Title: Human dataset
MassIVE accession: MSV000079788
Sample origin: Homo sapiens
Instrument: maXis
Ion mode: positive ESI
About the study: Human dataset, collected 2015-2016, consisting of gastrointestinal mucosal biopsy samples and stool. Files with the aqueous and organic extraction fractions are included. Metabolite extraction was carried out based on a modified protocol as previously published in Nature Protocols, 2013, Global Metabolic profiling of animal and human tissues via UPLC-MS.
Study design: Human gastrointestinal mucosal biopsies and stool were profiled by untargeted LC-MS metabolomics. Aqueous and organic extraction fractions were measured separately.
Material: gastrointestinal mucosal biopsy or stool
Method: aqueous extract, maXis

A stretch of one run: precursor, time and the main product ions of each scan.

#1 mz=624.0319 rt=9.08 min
622.029 (100), 540.007 (13), 477.989 (6), 558.015 (4), 393.971 (3), 475.993 (3), 455.986 (3), 624.032 (3), 413.976 (3)

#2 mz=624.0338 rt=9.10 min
622.029 (100), 540.004 (13), 477.989 (5), 558.018 (4), 475.993 (4), 393.972 (4), 624.033 (3), 455.988 (3), 415.971 (2), 331.952 (2), 541.009 (2)

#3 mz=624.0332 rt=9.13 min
622.029 (100), 540.006 (13), 477.989 (5), 558.016 (5), 393.969 (4), 475.991 (3), 624.029 (3), 455.986 (3), 541.006 (2), 413.977 (2)

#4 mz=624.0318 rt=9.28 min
622.029 (100), 540.005 (12), 477.989 (6), 558.016 (4), 475.993 (3), 393.969 (3), 624.033 (3), 455.989 (3), 413.977 (2), 415.972 (2)

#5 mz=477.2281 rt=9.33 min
339.288 (100), 308.296 (14), 341.302 (12), 390.043 (11), 382.906 (10), 433.180 (10), 340.284 (9), 120.969 (9), 338.843 (9), 136.928 (9), 188.922 (9), 296.835 (9), 309.303 (9), 345.237 (9)

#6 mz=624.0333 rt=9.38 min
622.029 (100), 540.005 (11), 477.987 (5), 558.015 (4), 475.992 (3), 624.033 (3), 455.985 (3), 393.969 (3), 541.007 (2)

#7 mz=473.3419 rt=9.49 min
473.343 (100), 215.959 (12), 227.099 (11), 215.868 (10), 338.093 (10), 142.905 (10), 313.850 (10), 354.874 (10), 169.896 (10), 322.855 (10), 169.020 (10), 302.976 (10), 313.279 (10), 333.909 (10)

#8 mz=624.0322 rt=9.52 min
622.029 (100), 540.006 (13), 558.015 (5), 477.989 (4), 393.971 (4), 475.994 (4), 624.030 (3), 413.976 (2), 455.987 (2)

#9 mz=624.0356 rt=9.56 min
622.029 (100), 540.005 (15), 477.989 (6), 393.973 (5), 558.014 (5), 475.993 (3), 624.033 (3), 351.961 (3), 455.988 (3)

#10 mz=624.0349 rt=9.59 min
622.029 (100), 540.007 (13), 477.990 (5), 558.013 (4), 393.970 (3), 624.031 (3), 415.973 (2), 475.994 (2), 455.986 (2)

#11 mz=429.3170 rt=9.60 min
429.316 (100), 267.157 (25), 285.177 (16), 346.829 (13), 340.920 (13), 265.896 (12), 391.861 (12), 184.071 (11), 228.977 (11), 272.062 (11), 417.957 (11), 426.380 (11), 175.023 (11), 178.921 (11)

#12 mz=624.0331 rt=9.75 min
622.029 (100), 540.006 (14), 477.987 (5), 558.017 (5), 413.975 (4), 393.969 (3), 475.993 (3), 624.038 (3), 455.990 (2), 541.010 (2), 415.973 (2)

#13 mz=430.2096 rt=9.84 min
311.191 (100), 293.178 (56), 367.216 (38), 329.200 (35), 294.183 (24), 131.006 (24), 149.007 (17), 238.068 (15), 285.859 (14), 312.194 (13), 237.046 (12), 386.991 (12), 251.061 (12), 300.936 (12)

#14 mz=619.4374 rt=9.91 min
540.005 (100), 477.990 (39), 558.015 (37), 475.996 (26), 393.971 (23), 455.985 (19), 413.974 (18), 415.970 (17), 619.436 (16), 331.953 (10), 269.935 (9), 351.960 (8), 287.946 (7), 391.974 (6)

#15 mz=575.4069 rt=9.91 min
575.410 (100), 315.856 (14), 453.418 (13), 432.990 (12), 277.970 (12), 410.851 (12), 438.769 (12), 351.071 (12), 317.006 (11), 397.845 (11), 438.957 (11), 178.033 (11), 442.446 (11), 462.832 (11)

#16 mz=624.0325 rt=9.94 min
622.029 (100), 540.005 (14), 477.988 (6), 558.014 (5), 455.989 (4), 475.993 (4), 624.036 (3), 393.970 (3), 541.007 (3), 331.953 (2), 415.973 (2)

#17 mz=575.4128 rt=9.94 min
575.409 (100), 459.149 (12), 387.038 (12), 275.841 (11), 455.378 (11), 421.917 (11), 450.532 (11), 547.148 (10), 269.331 (10), 416.303 (10), 182.933 (9), 317.081 (9), 370.826 (9), 433.135 (9)

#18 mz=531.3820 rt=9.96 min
531.385 (100), 473.083 (10), 253.080 (9), 260.945 (9), 189.903 (8), 115.000 (8), 388.912 (8), 422.796 (8), 349.994 (8), 133.934 (7), 421.954 (7), 437.037 (7), 478.240 (7), 285.194 (7)

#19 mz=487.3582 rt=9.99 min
487.358 (100), 262.110 (8), 455.990 (7), 433.420 (7), 317.197 (7), 359.855 (7), 209.910 (6), 193.034 (6), 169.973 (6), 315.831 (6), 136.914 (6), 173.130 (6), 188.923 (6), 330.025 (6)

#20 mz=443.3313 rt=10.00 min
443.333 (100), 403.198 (17), 136.918 (16), 220.895 (13), 317.212 (13), 337.204 (13), 154.930 (12), 305.994 (12), 368.411 (11), 385.024 (11), 335.121 (11), 210.877 (11), 299.126 (11), 349.897 (11)

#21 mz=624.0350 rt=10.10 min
622.029 (100), 540.006 (12), 477.989 (5), 558.017 (5), 475.993 (3), 413.977 (3), 455.986 (3), 393.972 (3), 541.009 (2), 624.031 (2), 331.953 (2), 415.971 (2)

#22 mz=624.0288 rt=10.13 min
622.029 (100), 540.005 (13), 477.989 (6), 558.017 (5), 393.971 (4), 455.987 (3), 475.994 (3), 624.035 (3), 541.009 (3), 415.971 (2), 351.963 (2), 331.954 (2)

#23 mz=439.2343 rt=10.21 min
337.204 (100), 319.191 (88), 320.197 (29), 338.207 (19), 321.200 (16), 340.208 (14), 206.924 (10), 153.933 (10), 432.443 (10), 215.062 (10), 179.016 (10), 328.025 (10), 297.000 (9), 169.994 (9)

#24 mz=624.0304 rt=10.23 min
622.029 (100), 540.005 (13), 558.013 (5), 477.992 (4), 624.033 (4), 475.992 (3), 393.969 (3), 455.988 (3), 415.970 (2), 413.974 (2)

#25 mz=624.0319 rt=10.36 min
622.029 (100), 540.004 (13), 477.989 (6), 558.015 (4), 393.970 (3), 475.993 (3), 624.032 (2)

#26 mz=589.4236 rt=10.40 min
589.428 (100), 381.887 (11), 472.287 (10), 181.006 (10), 477.391 (10), 404.029 (10), 421.092 (9), 444.986 (9), 279.103 (9), 211.068 (9), 333.381 (9), 437.957 (9), 295.188 (8), 304.861 (8)

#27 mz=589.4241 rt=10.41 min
589.422 (100), 518.598 (11), 510.962 (10), 352.392 (10), 527.268 (10), 513.674 (9), 290.926 (9), 332.165 (9), 501.803 (9), 120.082 (9), 444.042 (9), 419.900 (8), 421.386 (8), 221.229 (8)

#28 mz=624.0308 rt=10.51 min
622.029 (100), 540.006 (13), 477.988 (6), 558.020 (5), 455.988 (4), 413.976 (3), 624.034 (3), 475.995 (3), 541.005 (3), 393.970 (3), 415.971 (3)

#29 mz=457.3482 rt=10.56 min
457.348 (100), 331.221 (25), 314.217 (14), 336.167 (10), 319.193 (10), 433.391 (10), 243.941 (10), 304.027 (9), 375.763 (9), 295.184 (9), 437.228 (9), 115.961 (8), 245.008 (8), 377.222 (8)

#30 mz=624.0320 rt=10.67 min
622.028 (100), 540.007 (13), 477.989 (6), 558.014 (5), 624.032 (3), 475.992 (3), 393.969 (3), 455.984 (2), 413.974 (2), 331.954 (2)

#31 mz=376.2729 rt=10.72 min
339.220 (100), 321.211 (96), 131.002 (48), 340.222 (31), 357.230 (26), 244.150 (24), 223.050 (22), 112.028 (17), 322.214 (15), 149.013 (13), 265.252 (13), 191.018 (12), 112.990 (11), 135.119 (9)

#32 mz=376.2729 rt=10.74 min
339.221 (100), 321.209 (58), 131.001 (30), 340.222 (27), 357.231 (21), 223.049 (18), 244.148 (10), 322.213 (8), 149.013 (7), 95.085 (7), 112.990 (6), 135.115 (5), 207.132 (5), 198.124 (5)

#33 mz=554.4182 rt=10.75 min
376.271 (100), 376.774 (52), 321.210 (44), 244.151 (42), 339.222 (41), 131.000 (22), 223.049 (18), 377.276 (17), 112.028 (15), 395.242 (13), 357.232 (12), 207.129 (10), 413.262 (10), 378.278 (10)

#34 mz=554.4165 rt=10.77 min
376.268 (100), 339.217 (58), 376.775 (41), 321.209 (37), 207.129 (36), 223.047 (24), 244.148 (21), 112.029 (18), 465.160 (18), 135.113 (15), 413.244 (14), 322.215 (14), 339.286 (14), 130.999 (13)

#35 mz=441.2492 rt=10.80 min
339.219 (100), 321.209 (98), 357.227 (25), 340.222 (20), 337.208 (14), 322.210 (13), 319.186 (10), 358.245 (10), 131.003 (10), 323.221 (9), 363.044 (9), 401.680 (9), 371.178 (8), 179.011 (8)

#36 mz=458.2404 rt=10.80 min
339.218 (100), 321.211 (65), 413.210 (19), 322.214 (17), 357.228 (17), 337.213 (14), 319.190 (14), 233.119 (13), 135.120 (12), 337.029 (12), 384.208 (12), 167.044 (11), 330.050 (11), 337.185 (11)

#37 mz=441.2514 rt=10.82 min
339.221 (100), 321.209 (99), 357.231 (38), 340.222 (36), 322.207 (27), 337.206 (17), 305.204 (14), 396.243 (12), 323.972 (12), 337.102 (12), 419.292 (12), 345.237 (11), 293.048 (11), 323.213 (11)

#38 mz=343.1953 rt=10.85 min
343.193 (100), 111.983 (15), 206.930 (13), 321.220 (13), 199.056 (12), 147.068 (10), 272.897 (10), 190.049 (10), 337.210 (10), 104.998 (9), 319.201 (9), 134.933 (9), 153.034 (9), 169.030 (9)

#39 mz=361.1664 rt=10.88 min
337.205 (100), 319.195 (83), 155.003 (37), 209.010 (29), 223.021 (28), 338.209 (23), 169.020 (23), 320.195 (23), 343.194 (21), 139.007 (19), 150.979 (19), 185.007 (19), 168.997 (19), 181.011 (18)

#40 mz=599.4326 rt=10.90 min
337.205 (100), 319.193 (87), 320.197 (27), 338.207 (20), 355.214 (13), 321.209 (6), 323.185 (6), 240.126 (5), 336.039 (5), 170.914 (4), 128.109 (4), 445.129 (4), 104.125 (4), 382.175 (4)

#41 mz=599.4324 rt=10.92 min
319.194 (100), 337.205 (85), 320.199 (24), 338.212 (21), 343.191 (16), 321.227 (10), 339.213 (10), 416.193 (9), 422.211 (8), 427.125 (8), 116.149 (7), 391.656 (7), 314.111 (7), 194.148 (7)

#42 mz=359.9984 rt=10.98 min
337.206 (100), 319.193 (31), 338.207 (30), 154.996 (22), 131.003 (17), 203.035 (17), 320.202 (16), 322.222 (16), 227.033 (13), 257.018 (13), 149.066 (12), 161.984 (12), 183.890 (12), 290.112 (12)

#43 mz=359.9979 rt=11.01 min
319.194 (100), 337.207 (53), 149.133 (24), 177.021 (17), 320.189 (16), 321.204 (14), 168.982 (14), 257.015 (13), 171.026 (13), 352.807 (13), 343.210 (13), 138.077 (12), 247.153 (12), 150.977 (12)

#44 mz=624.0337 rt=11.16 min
622.028 (100), 540.006 (14), 477.988 (8), 558.017 (4), 455.986 (4), 475.993 (3), 413.978 (3), 393.968 (3), 624.033 (3), 415.970 (2), 331.949 (2), 541.006 (2)

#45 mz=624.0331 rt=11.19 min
622.029 (100), 540.006 (15), 477.990 (6), 558.014 (5), 475.995 (4), 624.031 (3), 393.969 (3), 541.007 (3), 331.952 (3), 413.977 (2), 455.987 (2), 415.970 (2)

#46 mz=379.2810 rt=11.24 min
313.201 (100), 331.214 (92), 295.193 (60), 296.197 (20), 332.211 (19), 314.210 (16), 298.232 (11), 269.926 (11), 299.206 (10), 358.245 (10), 279.217 (10), 303.209 (9), 105.031 (9), 294.969 (9)

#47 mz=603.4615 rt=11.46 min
339.219 (100), 321.210 (82), 357.232 (29), 340.223 (25), 358.234 (14), 322.213 (8), 319.192 (5), 337.202 (5), 338.217 (4), 324.229 (3), 227.963 (3), 321.051 (3), 325.198 (3), 381.214 (3)

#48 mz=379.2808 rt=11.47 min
185.012 (100), 199.025 (71), 170.993 (58), 184.985 (42), 131.001 (40), 189.004 (37), 128.986 (34), 172.990 (34), 152.992 (29), 139.003 (29), 156.979 (29), 167.012 (27), 321.208 (26), 167.037 (26)

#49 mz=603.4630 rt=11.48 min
339.220 (100), 321.209 (77), 322.212 (27), 340.225 (25), 357.231 (19), 337.208 (8), 358.236 (7), 339.262 (7), 319.194 (6), 338.210 (5), 320.195 (5), 341.222 (5), 323.223 (5), 359.235 (4)

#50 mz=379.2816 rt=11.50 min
185.009 (100), 189.008 (96), 170.995 (80), 174.992 (64), 155.012 (43), 200.996 (40), 198.999 (40), 184.984 (38), 337.167 (38), 130.998 (38), 199.027 (36), 167.035 (36), 142.997 (34), 187.004 (33)

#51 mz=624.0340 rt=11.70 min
622.029 (100), 540.004 (12), 477.991 (5), 558.021 (4), 475.992 (4), 624.036 (3), 393.970 (3), 413.976 (3), 455.987 (2)

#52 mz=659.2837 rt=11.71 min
659.281 (100), 465.439 (14), 479.154 (14), 550.954 (13), 157.103 (12), 288.926 (12), 506.684 (11), 567.681 (11), 497.320 (11), 408.361 (11), 557.555 (11), 457.670 (11), 99.078 (10), 247.842 (10)

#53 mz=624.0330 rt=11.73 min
622.029 (100), 540.005 (11), 477.988 (4), 558.016 (4), 455.988 (3), 393.968 (3), 624.033 (3), 475.992 (3)

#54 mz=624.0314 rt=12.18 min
622.029 (100), 540.005 (14), 477.989 (6), 558.018 (5), 393.970 (4), 475.992 (4), 455.986 (4), 541.008 (3), 331.957 (2), 415.973 (2), 624.036 (2)

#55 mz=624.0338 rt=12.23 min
622.029 (100), 540.007 (17), 477.988 (6), 558.018 (5), 624.030 (4), 413.979 (4), 393.971 (4), 475.992 (3), 455.988 (3)

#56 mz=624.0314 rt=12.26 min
622.029 (100), 540.006 (12), 477.991 (6), 558.015 (5), 393.969 (3), 455.986 (3), 475.992 (3), 541.006 (3), 415.968 (3), 413.977 (2), 351.957 (2)

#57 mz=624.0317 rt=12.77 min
622.029 (100), 540.006 (14), 477.987 (5), 558.016 (5), 455.988 (4), 393.971 (4), 624.033 (3), 475.996 (3), 541.005 (2), 413.979 (2), 331.955 (2), 415.972 (2)

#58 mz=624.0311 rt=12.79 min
622.028 (100), 540.004 (17), 477.990 (6), 558.015 (4), 393.971 (3), 624.033 (3), 475.992 (3), 455.986 (2), 413.977 (2), 415.975 (2)

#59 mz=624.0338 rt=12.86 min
622.029 (100), 540.005 (15), 477.991 (5), 558.015 (4), 455.984 (3), 624.034 (3), 475.990 (3), 393.970 (3)

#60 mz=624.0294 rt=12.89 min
622.029 (100), 540.006 (13), 477.988 (5), 558.014 (5), 475.992 (4), 393.970 (3), 455.987 (3), 624.029 (3)

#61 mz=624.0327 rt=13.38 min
622.029 (100), 540.007 (12), 558.017 (6), 477.987 (5), 475.992 (3), 393.967 (3), 624.036 (3), 455.991 (3), 413.975 (3), 289.944 (2), 415.973 (2)

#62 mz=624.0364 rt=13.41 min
622.029 (100), 540.005 (12), 558.016 (7), 477.989 (7), 393.971 (5), 413.973 (4), 475.990 (4), 624.032 (3), 415.974 (3), 455.989 (3), 541.006 (2), 331.954 (2)

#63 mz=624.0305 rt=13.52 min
622.029 (100), 540.007 (11), 477.987 (4), 558.013 (4), 393.970 (4), 624.032 (3), 475.991 (3), 413.973 (3), 415.965 (2), 455.988 (2)

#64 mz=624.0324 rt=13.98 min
622.029 (100), 540.005 (12), 477.989 (6), 558.015 (4), 393.973 (4), 475.995 (3), 624.035 (3), 455.991 (2), 331.952 (2), 415.972 (2)

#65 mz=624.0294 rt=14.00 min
622.029 (100), 540.008 (15), 558.016 (6), 477.990 (5), 455.986 (4), 393.971 (3), 475.993 (3), 415.974 (2), 624.033 (2)

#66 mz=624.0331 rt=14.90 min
622.029 (100), 540.005 (10), 477.989 (8), 393.968 (6), 624.026 (5), 475.990 (4), 558.014 (4), 455.987 (4), 331.954 (3), 541.014 (3), 457.977 (3), 413.974 (3), 349.965 (3), 309.953 (2)

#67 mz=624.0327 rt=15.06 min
622.027 (100), 540.003 (17), 393.966 (7), 477.984 (6), 558.016 (5), 541.007 (5), 624.037 (5), 478.984 (4), 353.958 (4), 351.958 (4), 331.955 (3), 475.993 (3), 413.986 (3), 455.982 (3)

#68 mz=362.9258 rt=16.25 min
158.963 (100), 226.952 (50), 150.074 (16), 184.898 (14), 191.085 (12), 287.943 (12), 90.975 (11), 203.867 (11), 361.148 (10), 243.131 (10), 272.884 (10), 288.988 (10), 236.088 (9), 159.966 (8)

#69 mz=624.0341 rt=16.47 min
622.029 (100), 540.006 (14), 477.988 (5), 558.017 (5), 393.971 (4), 455.986 (3), 624.031 (3), 415.967 (3), 475.993 (3), 413.977 (2)

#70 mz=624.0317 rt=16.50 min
622.029 (100), 540.005 (15), 558.017 (6), 477.989 (6), 455.986 (4), 393.970 (3), 413.974 (3), 475.994 (3), 415.972 (3), 624.033 (2)

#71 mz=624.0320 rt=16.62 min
622.029 (100), 540.004 (14), 477.987 (7), 558.017 (5), 475.993 (3), 624.032 (3), 393.972 (3), 455.986 (2), 413.978 (2), 415.972 (2)

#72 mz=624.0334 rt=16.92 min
622.028 (100), 540.005 (12), 477.988 (5), 558.014 (4), 475.993 (3), 455.987 (3), 393.970 (3), 413.977 (2), 624.029 (2)

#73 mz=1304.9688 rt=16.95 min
701.958 (100), 703.952 (49), 711.951 (29), 713.948 (20), 683.952 (19), 1304.988 (16), 702.960 (12), 685.935 (10), 279.192 (9), 1122.527 (8), 712.948 (8), 1074.234 (8), 622.048 (7), 334.818 (7)

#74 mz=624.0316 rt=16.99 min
622.028 (100), 540.005 (12), 477.988 (5), 558.014 (4), 475.992 (3), 455.986 (3), 393.968 (2), 624.030 (2)

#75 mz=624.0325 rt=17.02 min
622.028 (100), 540.004 (12), 477.987 (5), 393.969 (3), 624.031 (3), 455.985 (3), 558.014 (3), 475.992 (2)

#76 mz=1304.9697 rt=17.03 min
701.957 (100), 703.957 (50), 711.951 (26), 1304.975 (17), 683.953 (16), 622.031 (15), 702.947 (14), 705.962 (11), 713.965 (9), 704.971 (9), 685.939 (8), 712.961 (8), 230.963 (7), 963.528 (6)
